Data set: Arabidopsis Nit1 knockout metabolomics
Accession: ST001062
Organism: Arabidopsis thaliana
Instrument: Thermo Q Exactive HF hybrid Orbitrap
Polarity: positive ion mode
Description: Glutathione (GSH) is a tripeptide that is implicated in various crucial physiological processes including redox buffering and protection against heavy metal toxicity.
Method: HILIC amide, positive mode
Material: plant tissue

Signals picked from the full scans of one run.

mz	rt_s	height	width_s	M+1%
192.0656	296	2.7e6	4	-
189.0946	296	1.2e6	4	-
338.1634	296	8.5e5	4	-
231.1342	296	1.2e6	4	-
141.0659	297	7.4e6	5	5
100.1122	297	5.7e6	3	9
176.1105	297	1.9e6	4	-
319.1368	297	9.8e5	5	-
124.1121	297	1.6e6	4	-
322.1289	297	9.4e5	4	-
118.0653	298	2.5e6	34	-
204.0877	298	1.4e6	4	-
481.1348	298	8.6e5	4	-
153.1275	299	2.9e6	7	-
282.1550	299	1.1e6	5	-
104.3992	300	2.9e6	3	-
314.1811	300	3.5e6	7	16
103.8149	300	2.9e6	2	-
102.8218	300	2.4e6	4	-
92.0369	300	1.5e6	3	-
338.1111	300	8.7e5	6	-
138.1278	300	5.8e6	3	-
478.1238	300	5.5e6	3	16
218.1034	300	5.4e6	3	6
570.2188	300	3.7e6	5	31
177.0660	300	2.4e6	9	-
416.4232	300	1.6e6	5	-
170.0999	300	1.4e6	3	-
303.1272	300	1.2e6	4	-
175.1483	300	1.2e6	11	-
495.1504	300	1.1e6	2	-
103.8163	301	2.4e6	4	-
207.2070	301	8.6e5	3	-
102.8208	301	2.5e6	4	-
105.4173	301	2.2e6	4	-
416.4425	301	1.6e6	5	-
526.1920	303	2.0e6	4	-
225.0759	303	1.1e6	5	-
373.1285	303	5.3e6	5	23
355.1179	303	1.9e6	5	-
112.0758	303	7.0e6	2	-
116.0706	303	3.3e6	2	-
474.2339	303	2.3e6	6	35
374.1446	303	9.5e5	5	-
88.0758	304	3.1e6	28	-
214.0993	304	1.5e6	5	-
85.0762	304	1.0e6	6	-
102.1279	305	5.6e6	4	-
466.2189	305	5.2e6	3	25
104.1111	305	3.8e6	3	-
399.2163	305	3.2e6	4	20
377.1609	305	3.0e6	4	17
661.2433	305	2.4e6	3	28
158.1540	305	2.3e6	5	-
600.2292	305	2.1e6	6	31
400.2366	305	1.9e6	5	18
111.0918	305	1.3e6	49	-
393.1349	305	1.2e6	4	-
146.0635	305	1.1e6	12	-
449.1925	305	1.0e6	2	-
501.2634	305	9.1e5	2	15
70.0653	305	6.7e6	4	-
140.0707	305	5.2e6	3	-
175.1153	305	3.5e6	4	12
154.0724	305	1.6e6	4	-
492.1504	305	8.6e5	3	-
579.1715	306	7.8e6	4	30
116.0707	306	5.2e6	2	-
433.1134	306	2.3e6	4	21
158.0734	306	1.4e6	4	-
516.1805	306	9.0e5	4	-
158.0708	306	8.7e5	3	-
72.0809	306	1.5e6	9	-
140.0708	307	6.8e6	3	9
116.0707	307	6.4e6	3	6
176.1106	307	3.5e6	4	-
366.1958	307	1.7e6	6	18
639.2615	307	1.4e6	5	-
92.0370	307	1.3e6	3	-
159.0785	307	1.2e6	6	-
83.0605	307	1.0e6	13	-
84.2883	307	1.0e6	6	-
196.0463	308	4.9e6	4	6
117.0574	309	3.8e6	5	-
124.1123	309	1.9e6	3	-
481.1350	309	1.6e6	3	-
204.0876	309	1.5e6	3	-
454.1714	309	1.3e6	4	22
353.1715	309	1.2e6	5	-
464.1083	309	9.7e5	3	-
249.1159	310	1.4e6	4	-
293.1169	311	6.4e6	3	12
102.1279	311	4.3e6	5	-
326.1238	311	2.6e6	3	14
301.1398	311	1.8e6	6	16
291.1819	311	1.8e6	3	14
92.0370	311	1.2e6	5	-
538.1929	311	1.1e6	3	-
325.1070	311	8.9e5	3	28
405.1694	311	8.5e5	3	-
506.1663	312	6.5e6	3	23
474.2340	312	1.7e6	3	26
510.3560	313	4.0e6	4	26
191.1432	313	3.3e6	3	14
457.2074	313	2.9e6	4	30
133.1013	313	2.3e6	3	9
209.1539	313	2.2e6	3	11
525.3642	313	1.4e6	5	34
137.0962	313	1.1e6	3	-
284.1343	313	1.1e6	5	6
153.1275	314	7.0e6	3	-
102.1279	314	3.7e6	5	-
520.3403	314	1.6e6	3	32
162.0551	314	6.8e6	5	-
213.0365	314	5.5e6	4	-
308.1343	314	3.0e6	5	-
252.0903	314	2.6e6	4	11
416.1372	314	2.5e6	2	16
118.0652	314	2.3e6	11	-
132.0479	314	1.5e6	3	-
166.0725	314	1.2e6	6	-
558.2815	315	4.7e6	9	34
289.0921	315	3.4e6	6	13
127.0391	315	2.5e6	6	-
73.0649	315	2.2e6	5	5
145.0497	315	1.6e6	6	15
85.0285	315	1.3e6	6	-
97.0286	315	9.5e5	6	-
381.1120	315	1.9e6	5	25
145.0524	315	1.6e6	4	14
559.1944	315	1.3e6	5	-
129.0573	315	8.9e5	4	-
162.0373	315	9.9e5	4	-
163.0602	315	8.6e5	7	-
117.0574	316	6.7e6	4	8
177.0483	316	5.4e6	4	11
513.1331	316	4.3e6	4	23
131.0686	316	4.1e6	4	5
319.1446	316	2.9e6	4	24
147.0554	316	2.7e6	4	-
189.0483	316	2.3e6	4	11
99.7784	316	1.9e6	4	-
144.0684	316	1.2e6	4	-
99.7806	316	1.1e6	4	-
132.0445	316	1.1e6	5	-
155.0604	316	1.1e6	4	-
219.0589	316	1.1e6	6	-
207.0592	316	8.5e5	4	-
558.1911	316	4.2e6	7	-
402.1198	316	1.1e6	5	-
368.2283	317	3.6e6	5	19
96.0445	317	3.2e6	2	-
448.1819	317	2.5e6	7	19
278.0696	317	1.9e6	6	-
351.2016	317	9.3e5	5	-
269.1022	317	2.2e6	3	12
404.1952	317	1.9e6	5	16
207.1052	317	1.6e6	5	-
538.1926	317	1.4e6	3	26
225.1157	317	1.2e6	5	-
202.1804	317	1.2e6	5	12
383.2180	317	1.1e6	3	-
113.0711	317	8.9e5	3	-
372.2021	317	8.9e5	3	-
324.1478	318	3.7e6	3	14
73.0649	318	1.6e6	3	-
96.0445	318	6.8e6	2	5
102.1279	318	3.6e6	10	-
314.1812	318	2.7e6	11	11
350.1271	318	1.1e6	4	17
275.1105	318	1.0e6	5	-
208.0827	319	7.2e6	3	9
370.1357	319	5.8e6	3	15
96.0445	319	4.0e6	2	-
190.0721	319	1.1e6	2	-
394.2078	319	1.0e6	4	20
110.0966	319	9.8e5	2	-
467.1193	319	8.6e5	3	-
169.2573	320	7.9e6	3	4
132.0479	320	7.2e6	2	5
362.2541	320	5.4e6	4	20
287.1241	320	4.8e6	6	13
66.1156	320	2.0e6	4	-
513.1203	320	1.8e6	2	26
68.1296	320	1.7e6	4	-
520.3405	320	3.2e6	2	28
516.1718	320	2.2e6	3	22
308.1244	320	1.4e6	5	17
170.1402	321	1.8e6	5	-
294.0975	321	1.6e6	4	14
84.1261	321	1.0e6	4	-
114.0915	321	9.0e5	6	-
464.2132	321	4.1e6	3	25
496.3403	321	3.1e6	2	28
101.0598	321	1.5e6	2	-
181.1225	321	1.1e6	3	-
469.1682	321	9.1e5	2	23
99.0554	322	1.8e6	1	-
127.0728	322	1.5e6	3	-
76.0758	322	9.9e5	4	-
298.1500	323	7.5e6	5	11
303.1054	323	4.3e6	3	11
134.0813	323	3.9e6	2	-
518.3246	323	2.5e6	2	27
232.1295	323	2.0e6	3	11
83.0605	323	9.2e5	21	-
88.0758	323	5.6e6	3	6
81.0448	324	3.7e6	2	5
252.1088	324	2.1e6	2	-
247.0749	325	1.9e6	4	-
207.0605	325	1.1e6	1	-
428.1555	325	1.1e6	5	15
214.0803	325	1.1e6	8	-
138.0914	326	2.4e6	1	-
191.0486	326	5.2e6	6	-
703.1490	326	4.1e6	4	29
99.0554	326	3.0e6	2	-
488.1400	326	1.7e6	4	25
719.1223	326	1.1e6	5	40
385.1245	326	6.4e6	5	17
531.1285	326	6.0e6	5	26
366.1778	326	2.3e6	3	22
90.0913	326	1.6e6	3	-
807.3453	327	3.0e6	3	59
103.0544	327	1.4e6	5	-
376.1610	327	1.3e6	5	-
89.5264	327	7.6e6	4	-
89.5282	327	4.7e6	4	-
91.0543	327	4.3e6	4	9
499.1052	327	1.9e6	2	-
339.0712	327	1.8e6	5	-
154.0863	327	1.7e6	3	-
89.7772	327	1.1e6	4	-
119.0493	328	4.2e6	4	-
225.0759	328	2.4e6	3	9
234.1239	328	1.7e6	3	-
556.2397	328	1.2e6	3	29
306.1088	328	9.2e5	3	-
147.0442	328	6.6e6	4	11
253.1284	328	5.9e6	6	-
340.0792	328	5.5e6	5	-
118.0652	328	2.8e6	4	-
174.0552	328	1.8e6	3	-
326.0638	328	1.1e6	4	-
552.2082	328	1.1e6	5	-
161.0996	328	9.8e5	4	-
279.0834	328	8.8e5	4	-
287.1240	329	3.8e6	5	13
414.1617	329	2.0e6	5	24
126.0663	329	1.9e6	4	-
316.1389	329	1.5e6	4	-
133.0609	329	1.3e6	5	-
120.0657	329	1.3e6	3	-
460.1454	329	1.2e6	3	-
397.1649	329	1.0e6	8	-
96.0809	329	2.8e6	2	-
102.1279	329	2.6e6	3	-
85.1323	329	2.4e6	3	-
344.1166	330	7.2e6	3	18
145.0496	330	1.9e6	4	-
85.0285	330	1.4e6	6	-
453.1035	330	4.4e6	3	13
146.0635	330	3.0e6	4	-
436.0766	330	1.8e6	3	-
441.1000	330	1.1e6	3	-
105.0701	330	8.7e5	3	-
229.1073	331	1.8e6	3	-
163.0602	331	9.8e5	4	-
148.0791	331	6.9e6	3	-
647.2717	331	6.8e6	3	39
96.0808	331	4.4e6	2	-
191.1432	331	3.5e6	3	15
406.1711	331	2.5e6	3	15
457.2071	331	1.5e6	5	-
395.1311	331	1.2e6	3	-
434.2024	331	1.1e6	4	22
378.1022	331	9.1e5	4	-
310.1322	332	2.2e6	3	12
87.8483	332	1.6e6	3	-
320.1345	332	1.0e6	2	-
544.2760	332	2.9e6	2	27
74.0713	332	2.6e6	4	-
352.1971	332	2.3e6	2	-
734.3403	332	1.6e6	2	47
116.1071	332	1.3e6	4	-
307.1228	332	1.1e6	5	-
340.1971	332	1.1e6	2	-
102.1279	332	2.9e6	9	-
407.2027	332	1.6e6	3	-
88.3044	332	8.8e5	3	-
476.2129	332	8.6e5	4	-
84.0810	333	1.9e6	6	-
127.1231	333	6.9e6	5	-
158.0272	333	4.9e6	6	-
87.0743	333	3.1e6	3	-
322.1687	334	4.4e6	3	14
301.1585	334	3.8e6	3	20
534.4160	334	1.4e6	5	26
245.1498	334	2.3e6	6	-
275.1968	334	1.5e6	5	-
283.2384	334	1.4e6	5	-
333.1295	335	4.2e6	4	-
129.1023	335	3.0e6	25	-
87.0752	335	2.2e6	3	-
382.1711	335	1.3e6	3	-
318.2028	335	1.1e6	2	-
235.1002	335	9.1e5	4	-
461.1448	335	1.9e6	3	-
112.0871	336	5.2e6	4	-
87.8488	336	2.8e6	2	-
88.0828	336	2.8e6	5	-
88.3033	336	2.7e6	2	-
185.1651	336	1.5e6	4	-
614.2444	336	1.2e6	2	-
297.0585	337	4.6e6	4	9
374.0766	337	3.6e6	3	13
131.1010	337	3.2e6	4	-
212.0235	337	2.4e6	3	-
338.1237	337	1.3e6	3	-
320.1344	337	1.2e6	4	-
69.2900	337	1.2e6	4	-
341.0871	337	1.1e6	4	-
396.0585	337	1.1e6	3	-
191.0818	337	1.0e6	2	-
339.0714	337	9.8e5	4	-
313.0323	337	9.7e5	3	-
469.2186	337	9.1e5	3	-
145.0497	337	1.7e6	4	6
163.0603	337	8.9e5	4	-
379.0431	338	4.6e6	3	15
229.1073	338	2.5e6	4	14
303.0845	338	1.7e6	3	-
491.1664	338	1.1e6	2	-
287.1104	338	5.4e6	3	12
156.1133	338	5.1e6	6	8
363.0691	338	3.9e6	3	19
312.1292	338	3.4e6	4	8
345.1297	338	3.2e6	4	17
368.1920	338	2.7e6	3	15
556.2396	338	2.5e6	4	35
386.1449	338	2.3e6	4	24
179.0739	338	1.7e6	3	-
429.1739	338	1.5e6	2	-
385.1246	338	1.5e6	3	-
161.0632	338	1.2e6	3	-
298.1149	338	1.2e6	2	-
424.2182	338	9.9e5	2	-
85.0285	338	9.8e5	4	-
363.1087	338	9.7e5	2	-
310.1864	338	9.5e5	3	-
118.0863	339	1.8e6	7	-
219.1529	339	6.8e6	4	12
466.2934	339	3.6e6	4	22
452.1303	339	2.9e6	4	21
102.1279	339	2.5e6	11	-
163.1330	339	2.4e6	149	9
268.1039	339	1.6e6	3	-
584.2347	339	1.4e6	3	36
430.1569	339	1.3e6	3	17
187.1556	340	1.8e6	4	10
611.2203	340	1.1e6	2	28
113.0476	341	4.0e6	2	5
224.0912	341	2.9e6	2	-
95.0241	341	1.5e6	3	-
92.0370	341	1.2e6	2	-
146.9805	341	9.7e5	7	-
568.2508	341	3.7e6	2	33
614.2450	341	2.8e6	2	24
490.2289	341	2.0e6	5	24
388.1608	341	9.4e5	2	12
191.1432	342	2.9e6	4	14
439.1969	342	2.3e6	4	36
319.1076	342	1.2e6	2	-
232.1197	342	1.1e6	17	-
133.1013	342	9.9e5	3	-
113.0540	342	5.7e6	2	-
208.0641	342	3.8e6	3	-
474.2340	342	1.7e6	4	22
473.2023	342	1.3e6	5	23
120.1021	342	1.2e6	9	-
522.1822	342	9.8e5	3	20
103.0616	342	9.7e5	3	-
318.1552	342	9.3e5	4	-
163.0397	342	9.0e5	1	-
74.0602	343	3.7e6	2	-
250.1289	343	2.7e6	7	10
127.0867	343	2.3e6	3	-
237.1125	343	1.7e6	4	18
119.0163	343	1.4e6	2	-
225.1487	343	1.1e6	4	-
222.0975	343	8.7e5	3	-
276.1268	343	4.2e6	2	14
74.0602	344	4.1e6	3	-
178.0357	344	1.2e6	4	-
291.0723	344	9.4e5	2	-
616.0862	344	7.6e6	3	24
114.0374	344	4.6e6	3	4
163.0401	344	4.2e6	3	10
422.0612	344	3.7e6	2	17
82.0652	344	2.9e6	3	-
